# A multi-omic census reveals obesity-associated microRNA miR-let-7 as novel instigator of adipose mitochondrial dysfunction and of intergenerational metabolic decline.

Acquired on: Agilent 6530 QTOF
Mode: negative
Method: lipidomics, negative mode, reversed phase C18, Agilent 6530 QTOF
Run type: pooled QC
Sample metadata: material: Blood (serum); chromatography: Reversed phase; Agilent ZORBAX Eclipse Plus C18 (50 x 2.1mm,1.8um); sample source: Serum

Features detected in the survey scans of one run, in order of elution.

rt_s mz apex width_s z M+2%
701 792.027 9.8e2 16 - -
701 487.305 9.1e2 17 - -
702 364.977 1.3e3 12 - -
702 113.101 9.2e2 7 - -
702 531.000 9.1e2 9 - -
702 305.164 1.8e3 10 - -
702 376.101 1.2e3 10 - -
702 447.023 1.4e3 3 - -
702 611.005 8.3e2 2 - -
703 321.004 1.5e3 3 - -
703 520.971 1.0e3 5 - -
703 248.962 1.6e3 8 - -
703 358.996 1.3e3 16 - -
703 581.035 1.1e3 6 - -
703 155.027 1.0e3 1 - -
703 527.444 9.8e2 13 - -
703 353.208 8.6e2 2 - -
703 504.999 1.2e3 27 - -
704 531.467 8.8e2 9 - -
704 256.235 8.6e2 3 - -
704 390.002 1.2e3 17 - -
704 523.001 8.2e2 6 - -
704 356.965 9.6e2 4 - -
704 174.002 9.3e2 17 - -
704 777.009 8.8e2 14 - -
704 297.082 8.3e2 9 - -
704 160.976 1.5e3 49 - -
704 288.014 1.3e3 1 - -
704 159.078 1.3e3 3 - -
704 155.005 1.2e3 2 - -
704 613.008 1.1e3 6 - -
705 805.997 1.0e3 1 - -
705 197.964 8.4e2 6 - -
705 687.004 8.3e2 9 - -
705 365.033 1.1e3 2 - -
705 467.305 9.9e2 23 - -
705 192.959 9.2e2 15 - -
705 253.030 1.2e3 6 - -
706 305.164 1.8e3 2 - -
706 100.999 1.2e3 5 - -
706 220.998 8.5e2 2 - -
706 469.206 9.5e2 2 - -
706 813.011 8.5e2 8 - -
707 288.016 1.6e3 2 - -
707 340.124 8.6e2 9 - -
707 635.034 8.5e2 19 - -
707 489.290 8.3e2 2 - -
707 223.181 1.2e3 3 - -
707 695.011 1.2e3 8 - -
707 240.099 1.1e3 4 - -
707 283.032 1.8e3 15 - -
707 59.098 1.3e3 2 - -
708 253.034 1.0e3 3 - -
708 209.006 1.0e3 4 - -
708 389.288 8.4e2 15 - -
708 485.006 1.7e3 25 - -
708 225.023 1.2e3 6 - -
708 441.000 1.0e3 3 - -
708 353.206 8.5e2 5 - -
708 469.201 1.0e3 1 - -
708 604.996 1.0e3 3 - -
708 341.109 1.2e3 4 - -
708 256.237 8.9e2 2 - -
709 449.006 9.9e2 6 - -
709 613.010 9.7e2 1 - -
709 438.966 1.0e3 4 - -
709 551.220 8.2e2 4 - -
709 422.131 1.6e3 88 - -
709 248.961 1.4e3 7 - -
709 839.028 8.6e2 19 - -
709 325.187 9.4e2 3 - -
710 100.999 1.2e3 2 - -
710 279.233 1.4e3 15 - -
710 469.208 1.0e3 2 - -
710 523.001 8.6e2 10 3 -
710 181.069 8.4e2 4 - -
710 387.186 1.6e3 1 - -
710 684.979 1.2e3 22 - -
710 499.037 1.1e3 36 - -
711 217.122 1.2e3 7 - -
711 527.450 8.9e2 3 - -
711 282.976 1.0e3 27 - -
711 265.148 1.4e3 12 - -
711 695.004 1.0e3 3 - -
711 282.252 9.1e2 15 - -
711 553.031 8.8e2 1 - -
711 341.108 1.0e3 3 - -
712 602.975 1.2e3 54 - -
712 376.101 1.0e3 26 - -
712 311.173 8.8e2 3 - -
712 223.183 1.2e3 3 - -
712 308.001 8.5e2 13 - -
712 341.111 1.0e3 15 - -
712 356.965 9.3e2 16 - -
713 687.011 8.3e2 4 - -
713 472.006 9.4e2 8 - -
713 113.100 8.3e2 5 - -
713 225.995 1.1e3 5 - -
713 89.025 1.1e3 35 - -
713 365.029 1.2e3 3 - -
